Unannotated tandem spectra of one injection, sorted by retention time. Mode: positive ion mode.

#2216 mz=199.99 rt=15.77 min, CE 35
mz,intensity
158.86,100
164.14,4
176.59,5
183.14,9

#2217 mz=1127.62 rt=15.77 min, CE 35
mz,intensity
644.89,100
1082.44,50

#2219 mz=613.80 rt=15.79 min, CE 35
mz,intensity
259.20,100

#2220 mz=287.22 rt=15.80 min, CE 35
mz,intensity
125.03,24
160.41,21
185.22,19
199.07,50
223.07,36
224.94,100
227.06,56
241.08,31
245.85,19
259.17,16
263.84,31
269.31,55
271.07,25
277.78,22

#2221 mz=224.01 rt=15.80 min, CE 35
mz,intensity
106.06,9
147.18,32
182.99,100
193.86,17
205.18,9
208.09,31

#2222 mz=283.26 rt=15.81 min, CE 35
mz,intensity
88.94,7
122.88,13
132.94,15
135.13,8
151.13,9
157.27,9
177.10,10
213.33,10
237.15,9
241.76,20
246.64,9
247.30,28
265.29,100
268.02,8

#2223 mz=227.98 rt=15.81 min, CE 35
mz,intensity
186.96,100
210.26,5

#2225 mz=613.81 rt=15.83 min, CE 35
mz,intensity
392.70,100
425.71,10

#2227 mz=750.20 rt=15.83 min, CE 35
mz,intensity
336.66,100

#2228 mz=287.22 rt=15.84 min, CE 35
mz,intensity
126.29,11
199.33,100
223.04,13
224.93,50
228.18,19
245.94,66
259.11,34
268.64,46

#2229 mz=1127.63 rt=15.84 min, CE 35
mz,intensity
1021.20,100
1082.21,56

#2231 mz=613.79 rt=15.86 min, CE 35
mz,intensity
269.12,20
450.89,24
492.76,33
500.89,44
511.61,55
512.85,100
613.83,91

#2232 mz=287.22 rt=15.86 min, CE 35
mz,intensity
145.25,64
177.17,40
183.25,38
199.29,79
211.32,35
222.99,29
224.87,35
230.95,65
241.33,18
246.25,74
269.15,100

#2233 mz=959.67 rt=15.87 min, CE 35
mz,intensity
392.94,78
566.39,26
928.84,100

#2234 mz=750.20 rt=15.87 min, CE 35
mz,intensity
329.93,28
707.04,61
714.85,100
731.84,28

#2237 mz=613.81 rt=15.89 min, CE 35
mz,intensity
397.05,100

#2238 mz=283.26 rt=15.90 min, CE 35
mz,intensity
88.78,16
132.94,11
142.86,6
177.14,35
181.11,28
195.17,35
247.11,84
265.18,100
267.06,7

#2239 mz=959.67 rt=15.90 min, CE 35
mz,intensity
642.90,33
855.29,100

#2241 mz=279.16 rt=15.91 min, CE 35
mz,intensity
145.01,6
148.95,15
166.83,24
201.10,11
204.81,100
261.01,5
262.03,10

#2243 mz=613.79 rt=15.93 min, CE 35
mz,intensity
558.02,15
572.83,52
577.96,59
594.95,100

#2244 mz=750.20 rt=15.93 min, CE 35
mz,intensity
501.36,100

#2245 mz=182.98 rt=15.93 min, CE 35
mz,intensity
141.91,100

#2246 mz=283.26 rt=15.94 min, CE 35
mz,intensity
89.00,8
95.27,10
109.04,20
129.20,8
133.06,8
135.20,6
184.85,6
195.02,7
242.13,8
247.31,7
255.12,7
265.33,100
266.89,13
274.28,18

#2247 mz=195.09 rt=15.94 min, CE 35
mz,intensity
89.01,9
132.98,30
137.95,100
138.94,9
153.51,17
176.97,27
179.01,4

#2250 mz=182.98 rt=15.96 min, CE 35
mz,intensity
141.85,100

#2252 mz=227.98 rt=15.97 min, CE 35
mz,intensity
134.99,4
186.94,100
191.05,5
209.46,7

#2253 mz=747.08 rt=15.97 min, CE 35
mz,intensity
699.55,100

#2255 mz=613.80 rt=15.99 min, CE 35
mz,intensity
511.84,100
595.71,48

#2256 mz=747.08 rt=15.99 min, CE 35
mz,intensity
513.39,20
659.59,24
702.83,72
729.09,100

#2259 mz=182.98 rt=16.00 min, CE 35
mz,intensity
141.87,100
159.71,5

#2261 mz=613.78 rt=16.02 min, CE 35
mz,intensity
356.25,24
567.10,8
583.84,100
595.56,54
604.52,17

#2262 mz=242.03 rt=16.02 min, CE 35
mz,intensity
137.83,52
200.33,41
201.05,100
218.23,9
224.06,7

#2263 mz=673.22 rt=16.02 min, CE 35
mz,intensity
315.79,14
617.75,28
645.68,31
663.65,10
664.34,100

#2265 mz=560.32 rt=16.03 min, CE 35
mz,intensity
443.48,100

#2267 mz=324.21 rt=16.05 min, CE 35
mz,intensity
268.14,100

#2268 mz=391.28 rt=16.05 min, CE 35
mz,intensity
166.63,100
212.95,54
261.59,85
279.34,50
302.80,48

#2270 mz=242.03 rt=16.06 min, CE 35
mz,intensity
198.04,6
200.08,16
200.96,100
223.97,9

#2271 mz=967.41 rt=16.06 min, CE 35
mz,intensity
397.91,100
563.48,38

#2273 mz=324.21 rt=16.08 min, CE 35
mz,intensity
268.15,100

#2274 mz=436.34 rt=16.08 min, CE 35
mz,intensity
390.99,100
392.11,10
427.38,12

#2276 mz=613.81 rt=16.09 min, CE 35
mz,intensity
302.04,50
525.38,100

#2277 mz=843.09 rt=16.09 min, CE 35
mz,intensity
806.72,58
824.40,100

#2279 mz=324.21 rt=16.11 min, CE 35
mz,intensity
268.11,100

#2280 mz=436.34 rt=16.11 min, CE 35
mz,intensity
284.82,5
299.37,14
390.95,100
417.72,16
427.99,13

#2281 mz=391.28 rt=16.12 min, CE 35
mz,intensity
150.00,67
166.18,39
167.17,33
260.09,23
261.29,33
261.95,13
280.20,100
362.14,34

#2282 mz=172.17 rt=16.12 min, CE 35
mz,intensity
120.66,9
129.71,7
130.89,100
136.04,9
154.04,9
154.83,15
160.62,10

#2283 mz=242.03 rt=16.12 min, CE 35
mz,intensity
111.00,4
159.00,6
186.33,5
197.10,6
200.93,100
210.06,6
221.11,14
224.24,17

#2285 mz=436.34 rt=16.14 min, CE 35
mz,intensity
278.99,4
391.20,100
399.82,4

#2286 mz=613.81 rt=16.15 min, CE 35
mz,intensity
596.55,100

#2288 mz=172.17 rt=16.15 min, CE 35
mz,intensity
113.90,10
130.92,100
148.99,4
154.14,16
155.20,7

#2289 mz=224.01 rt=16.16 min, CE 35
mz,intensity
59.52,9
177.83,7
182.86,100
193.15,13
206.77,8

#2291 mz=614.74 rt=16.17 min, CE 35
mz,intensity
281.66,65
596.25,100

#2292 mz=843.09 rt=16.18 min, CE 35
mz,intensity
254.52,35
729.18,28
738.80,85
759.46,24
817.84,100
825.66,93

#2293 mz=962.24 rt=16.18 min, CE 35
mz,intensity
264.71,55
650.35,100

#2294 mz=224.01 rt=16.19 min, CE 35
mz,intensity
148.05,9
177.88,5
179.14,6
182.97,100
206.28,4
207.10,16

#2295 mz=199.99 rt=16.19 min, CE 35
mz,intensity
158.91,100

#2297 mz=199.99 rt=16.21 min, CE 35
mz,intensity
158.95,100
182.06,8

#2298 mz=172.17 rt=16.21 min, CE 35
mz,intensity
130.89,100
153.32,5
154.07,25

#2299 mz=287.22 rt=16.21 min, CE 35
mz,intensity
111.20,10
193.25,50
214.96,18
225.14,27
227.23,39
230.85,16
264.00,33
268.94,100

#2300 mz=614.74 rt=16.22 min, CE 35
mz,intensity
297.24,13
468.67,13
492.05,17
517.74,24
521.18,21
531.81,15
554.16,100
580.05,41
597.20,25

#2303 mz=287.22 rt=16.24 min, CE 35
mz,intensity
175.00,42
203.16,76
211.09,27
229.82,90
247.03,80
269.56,100

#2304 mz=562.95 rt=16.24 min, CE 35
mz,intensity
544.92,100

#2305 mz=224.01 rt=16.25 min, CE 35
mz,intensity
178.51,8
182.93,100
200.80,13
206.56,33
207.26,25

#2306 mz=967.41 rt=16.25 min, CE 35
mz,intensity
626.20,98
668.44,100

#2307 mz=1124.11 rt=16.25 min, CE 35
mz,intensity
608.13,40
1082.47,82
1124.43,100

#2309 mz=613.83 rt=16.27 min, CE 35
mz,intensity
575.86,18
596.12,100

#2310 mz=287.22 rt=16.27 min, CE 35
mz,intensity
111.24,29
147.17,40
160.98,81
174.88,43
177.16,26
222.99,36
241.20,58
269.00,100

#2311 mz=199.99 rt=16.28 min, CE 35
mz,intensity
110.94,8
158.91,100
182.04,5
190.47,4

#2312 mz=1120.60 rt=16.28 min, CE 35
mz,intensity
778.70,100

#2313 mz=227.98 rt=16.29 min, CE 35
mz,intensity
186.94,100
192.00,8

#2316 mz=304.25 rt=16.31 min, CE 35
mz,intensity
263.69,100

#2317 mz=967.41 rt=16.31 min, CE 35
mz,intensity
594.32,66
648.25,100
967.64,44

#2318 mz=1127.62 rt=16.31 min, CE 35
mz,intensity
474.25,100

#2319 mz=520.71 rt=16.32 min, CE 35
mz,intensity
211.86,35
312.88,31
446.83,51
497.36,100
500.49,60
504.13,48

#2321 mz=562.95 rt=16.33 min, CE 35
mz,intensity
555.89,100

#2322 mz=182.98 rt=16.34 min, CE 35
mz,intensity
141.89,100

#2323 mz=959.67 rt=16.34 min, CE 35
mz,intensity
612.46,100

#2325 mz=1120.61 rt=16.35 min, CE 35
mz,intensity
1040.65,100
1062.72,65

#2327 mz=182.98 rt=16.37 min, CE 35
mz,intensity
141.90,100

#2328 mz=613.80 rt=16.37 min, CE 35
mz,intensity
162.92,100
357.12,38
533.23,35
566.84,30
568.05,95

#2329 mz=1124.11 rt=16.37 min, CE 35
mz,intensity
892.04,100

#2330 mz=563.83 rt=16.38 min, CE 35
mz,intensity
233.15,10
279.13,7
313.18,100
371.34,16
411.40,13
429.34,25
455.01,10
504.57,9
517.27,17
523.36,5
532.41,7
546.71,15
547.45,9

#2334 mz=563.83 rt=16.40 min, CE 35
mz,intensity
290.95,40
458.27,100

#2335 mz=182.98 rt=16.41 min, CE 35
mz,intensity
141.93,100

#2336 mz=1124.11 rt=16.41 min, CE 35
mz,intensity
781.10,72
880.18,100
892.07,45

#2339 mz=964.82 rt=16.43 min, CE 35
mz,intensity
397.84,15
487.85,62
632.91,100
901.45,97

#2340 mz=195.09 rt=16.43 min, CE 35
mz,intensity
88.87,20
133.01,24
138.02,100
151.21,21
170.88,4

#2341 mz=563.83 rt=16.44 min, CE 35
mz,intensity
249.38,20
253.96,15
255.11,22
310.18,35
501.84,40
545.48,100
547.51,23
554.40,55

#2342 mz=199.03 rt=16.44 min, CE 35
mz,intensity
67.16,15
78.93,17
82.95,58
95.01,32
96.87,39
110.92,20
114.16,26
117.06,23
120.95,42
139.05,21
157.87,100
180.24,35
181.11,72
183.04,20

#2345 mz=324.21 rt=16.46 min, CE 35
mz,intensity
268.17,100

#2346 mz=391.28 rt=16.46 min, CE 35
mz,intensity
103.75,8
148.89,100
150.20,67
250.76,32
261.74,24
278.76,49
280.16,44
364.14,31
369.98,36
375.08,53

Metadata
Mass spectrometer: LTQ-FT (Thermo Fisher Scientific)
This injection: a blank or control run
Data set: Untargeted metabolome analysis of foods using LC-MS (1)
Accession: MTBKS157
